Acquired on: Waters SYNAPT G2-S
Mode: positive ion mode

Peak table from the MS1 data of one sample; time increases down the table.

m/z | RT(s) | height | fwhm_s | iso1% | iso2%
361.243 | 629 | 2.2e2 | 25 | - | -
202.860 | 629 | 2.1e2 | 33 | - | -
304.299 | 632 | 5.2e2 | 136 | - | -
226.159 | 632 | 4.3e2 | 154 | - | -
152.022 | 632 | 3.8e2 | 116 | - | -
844.689 | 632 | 3.7e2 | 40 | 82 | 60
157.084 | 632 | 3.6e2 | 149 | - | -
255.119 | 632 | 3.5e2 | 36 | - | -
229.104 | 632 | 2.5e2 | 109 | - | -
220.113 | 632 | 2.4e2 | 52 | - | -
556.860 | 632 | 2.2e2 | 28 | - | -
152.062 | 632 | 2.1e2 | 28 | - | -
546.824 | 632 | 1.7e2 | 40 | - | -
485.379 | 637 | 1.1e3 | 16 | - | -
171.100 | 637 | 1.0e3 | 217 | - | -
429.240 | 637 | 9.5e2 | 28 | - | -
413.268 | 637 | 6.6e2 | 28 | - | -
290.074 | 637 | 5.2e2 | 72 | - | -
136.022 | 637 | 4.7e2 | 149 | - | -
311.256 | 637 | 4.6e2 | 101 | - | -
337.105 | 637 | 3.9e2 | 60 | - | -
231.120 | 637 | 3.6e2 | 85 | - | -
489.190 | 637 | 2.6e2 | 36 | - | -
188.119 | 637 | 2.1e2 | 20 | - | -
174.128 | 641 | 1.2e3 | 226 | - | -
775.602 | 641 | 3.6e2 | 33 | 46 | -
326.808 | 641 | 3.0e2 | 69 | - | -
147.092 | 641 | 2.8e2 | 60 | - | -
283.223 | 641 | 2.6e2 | 40 | - | -
360.361 | 641 | 2.5e2 | 93 | - | -
190.098 | 641 | 2.4e2 | 36 | - | -
134.071 | 645 | 5.5e2 | 144 | - | -
350.254 | 645 | 4.9e2 | 105 | - | -
284.824 | 645 | 4.1e2 | 80 | - | -
187.095 | 645 | 3.9e2 | 161 | - | -
289.124 | 645 | 3.5e2 | 113 | - | -
735.517 | 645 | 3.0e2 | 48 | - | -
135.092 | 645 | 2.6e2 | 48 | - | -
315.177 | 649 | 7.2e2 | 121 | - | -
301.161 | 649 | 4.7e2 | 93 | - | -
176.118 | 649 | 3.6e2 | 209 | - | -
285.202 | 649 | 3.4e2 | 146 | - | -
148.087 | 652 | 8.2e2 | 85 | - | -
152.119 | 652 | 4.5e2 | 164 | - | -
122.097 | 657 | 1.1e3 | 186 | - | -
582.398 | 657 | 9.8e2 | 16 | - | -
111.092 | 657 | 6.5e2 | 204 | - | -
243.120 | 657 | 6.1e2 | 88 | - | -
162.103 | 657 | 5.4e2 | 158 | - | -
719.542 | 657 | 5.1e2 | 28 | - | -
139.087 | 657 | 4.5e2 | 52 | - | -
166.950 | 657 | 2.0e2 | 56 | - | -
138.056 | 657 | 2.0e2 | 25 | - | -
125.108 | 660 | 9.7e2 | 206 | - | -
361.146 | 660 | 7.6e2 | 161 | - | -
163.098 | 660 | 6.5e2 | 214 | - | -
724.777 | 660 | 4.1e2 | 109 | - | -
358.367 | 660 | 3.3e2 | 141 | - | -
180.114 | 660 | 3.1e2 | 149 | - | -
151.087 | 660 | 3.0e2 | 105 | - | -
185.114 | 660 | 3.0e2 | 45 | - | -
151.123 | 660 | 3.0e2 | 96 | - | -
292.072 | 660 | 2.8e2 | 36 | - | -
191.128 | 660 | 2.6e2 | 32 | - | -
441.295 | 665 | 8.7e2 | 17 | - | -
530.844 | 665 | 6.5e2 | 45 | - | -
270.976 | 665 | 4.0e2 | 157 | - | -
284.818 | 665 | 4.0e2 | 65 | - | -
708.801 | 665 | 4.0e2 | 52 | - | -
400.215 | 665 | 3.7e2 | 65 | - | -
305.154 | 665 | 3.2e2 | 56 | - | -
164.143 | 665 | 2.8e2 | 60 | - | -
792.673 | 665 | 2.5e2 | 53 | - | -
342.861 | 665 | 2.4e2 | 36 | - | -
756.727 | 665 | 2.3e2 | 33 | - | -
427.210 | 665 | 2.3e2 | 25 | - | -
134.097 | 665 | 2.2e2 | 48 | - | -
259.094 | 665 | 2.2e2 | 35 | - | -
794.769 | 665 | 2.1e2 | 48 | - | -
130.159 | 665 | 2.0e2 | 28 | - | -
326.377 | 669 | 6.6e2 | 206 | - | -
258.279 | 669 | 5.8e2 | 93 | - | -
802.791 | 669 | 4.5e2 | 96 | - | -
551.631 | 669 | 4.4e2 | 60 | - | -
682.790 | 669 | 4.0e2 | 88 | - | -
104.071 | 669 | 3.4e2 | 153 | - | -
834.732 | 669 | 3.3e2 | 36 | - | -
624.846 | 669 | 3.2e2 | 105 | - | -
817.666 | 669 | 2.8e2 | 36 | - | -
624.761 | 669 | 2.7e2 | 28 | - | -
420.797 | 669 | 2.6e2 | 28 | - | -
287.146 | 669 | 2.2e2 | 73 | - | -
102.128 | 669 | 1.8e2 | 61 | - | -
845.695 | 674 | 4.4e2 | 129 | - | -
264.846 | 674 | 3.3e2 | 56 | - | -
472.812 | 674 | 3.3e2 | 89 | - | -
243.928 | 674 | 2.5e2 | 45 | - | -
310.912 | 677 | 9.6e2 | 144 | - | -
650.847 | 677 | 6.0e2 | 48 | - | -
201.073 | 677 | 5.2e2 | 109 | - | -
182.058 | 677 | 4.5e2 | 166 | - | -
261.109 | 677 | 4.2e2 | 209 | - | -
404.823 | 677 | 3.3e2 | 72 | - | -
828.719 | 677 | 3.2e2 | 33 | - | -
430.388 | 677 | 3.1e2 | 141 | - | -
216.128 | 677 | 2.9e2 | 129 | - | -
844.780 | 677 | 2.9e2 | 92 | - | -
808.742 | 677 | 2.8e2 | 73 | - | -
540.799 | 677 | 2.7e2 | 36 | - | -
747.562 | 677 | 2.5e2 | 32 | - | -
194.128 | 677 | 2.1e2 | 40 | - | -
761.590 | 677 | 2.0e2 | 40 | - | -
332.330 | 680 | 1.0e3 | 217 | - | -
582.860 | 680 | 8.5e2 | 141 | - | -
245.100 | 680 | 6.6e2 | 76 | - | -
705.127 | 680 | 6.5e2 | 17 | - | -
773.617 | 680 | 5.3e2 | 35 | - | -
802.802 | 680 | 3.7e2 | 36 | - | -
193.132 | 680 | 3.7e2 | 104 | - | -
677.508 | 680 | 3.6e2 | 45 | - | -
818.763 | 680 | 3.6e2 | 101 | - | -
266.841 | 680 | 3.2e2 | 63 | - | -
137.071 | 680 | 2.5e2 | 53 | - | -
136.076 | 680 | 2.4e2 | 40 | - | -
698.766 | 680 | 2.4e2 | 36 | - | -
109.076 | 685 | 7.4e2 | 76 | - | -
352.897 | 685 | 6.7e2 | 96 | - | -
301.162 | 685 | 5.9e2 | 161 | - | -
640.820 | 685 | 4.1e2 | 65 | - | -
813.599 | 685 | 4.0e2 | 53 | - | -
846.690 | 685 | 3.4e2 | 33 | - | -
147.092 | 685 | 3.3e2 | 104 | - | -
366.137 | 685 | 2.3e2 | 40 | - | -
152.108 | 685 | 2.0e2 | 41 | - | -
257.136 | 689 | 8.3e2 | 164 | - | -
110.072 | 689 | 6.6e2 | 234 | - | -
149.083 | 689 | 5.3e2 | 88 | - | -
218.108 | 689 | 4.6e2 | 193 | - | -
520.817 | 689 | 4.4e2 | 144 | - | -
195.123 | 689 | 4.4e2 | 141 | - | -
438.855 | 689 | 3.4e2 | 85 | - | -
844.678 | 689 | 2.6e2 | 36 | - | -
167.118 | 689 | 2.5e2 | 40 | - | -
422.880 | 689 | 2.3e2 | 52 | - | -
444.242 | 689 | 2.1e2 | 32 | - | -
637.962 | 693 | 1.1e3 | 16 | - | -
123.092 | 693 | 1.0e3 | 222 | - | -
179.064 | 693 | 1.0e3 | 226 | - | -
273.094 | 693 | 9.4e2 | 229 | - | -
271.187 | 693 | 6.7e2 | 209 | - | -
546.822 | 693 | 5.4e2 | 101 | - | -
608.783 | 693 | 3.5e2 | 53 | - | -
776.704 | 693 | 2.6e2 | 56 | - | -
152.083 | 693 | 2.2e2 | 40 | - | -
178.096 | 693 | 1.7e2 | 28 | - | -
213.110 | 697 | 9.5e2 | 164 | - | -
136.113 | 697 | 6.6e2 | 81 | - | -
103.076 | 697 | 5.7e2 | 177 | - | -
685.205 | 697 | 4.3e2 | 23 | - | -
130.065 | 697 | 4.1e2 | 93 | - | -
635.490 | 697 | 3.3e2 | 33 | - | -
168.113 | 697 | 2.7e2 | 101 | - | -
829.726 | 697 | 2.7e2 | 48 | - | -
845.685 | 697 | 2.5e2 | 28 | - | -
532.293 | 697 | 2.4e2 | 36 | - | -
221.161 | 697 | 2.0e2 | 36 | - | -
192.112 | 697 | 1.9e2 | 20 | - | -
787.578 | 702 | 7.3e2 | 40 | 67 | 34
135.003 | 702 | 7.1e2 | 56 | - | -
333.094 | 702 | 4.9e2 | 164 | - | -
405.170 | 702 | 4.1e2 | 153 | - | -
797.622 | 702 | 3.8e2 | 53 | - | -
719.520 | 702 | 3.6e2 | 40 | - | -
803.650 | 702 | 3.5e2 | 121 | - | -
588.804 | 702 | 3.3e2 | 68 | - | -
333.334 | 702 | 3.3e2 | 40 | - | -
342.852 | 702 | 2.9e2 | 72 | - | -
522.595 | 702 | 2.3e2 | 36 | - | -
771.606 | 705 | 8.0e2 | 36 | 52 | -
383.125 | 705 | 6.3e2 | 15 | - | -
614.807 | 705 | 5.2e2 | 124 | - | -
745.586 | 705 | 5.0e2 | 56 | - | -
485.299 | 705 | 4.8e2 | 32 | - | -
107.061 | 705 | 4.4e2 | 93 | - | -
373.220 | 705 | 2.8e2 | 41 | - | -
191.128 | 705 | 2.8e2 | 15 | - | -
352.101 | 705 | 2.6e2 | 56 | - | -
367.152 | 709 | 9.0e2 | 23 | - | -
218.920 | 709 | 4.3e2 | 125 | - | -
402.354 | 709 | 4.3e2 | 49 | - | -
818.775 | 709 | 3.8e2 | 36 | - | -
255.121 | 709 | 3.4e2 | 60 | - | -
421.146 | 709 | 3.2e2 | 121 | - | -
354.894 | 709 | 2.8e2 | 65 | - | -
259.116 | 709 | 2.7e2 | 23 | - | -
733.554 | 709 | 2.1e2 | 36 | - | -
666.985 | 713 | 7.7e2 | 16 | - | -
166.098 | 713 | 7.5e2 | 48 | - | -
787.585 | 713 | 5.8e2 | 16 | - | -
377.119 | 713 | 4.6e2 | 136 | - | -
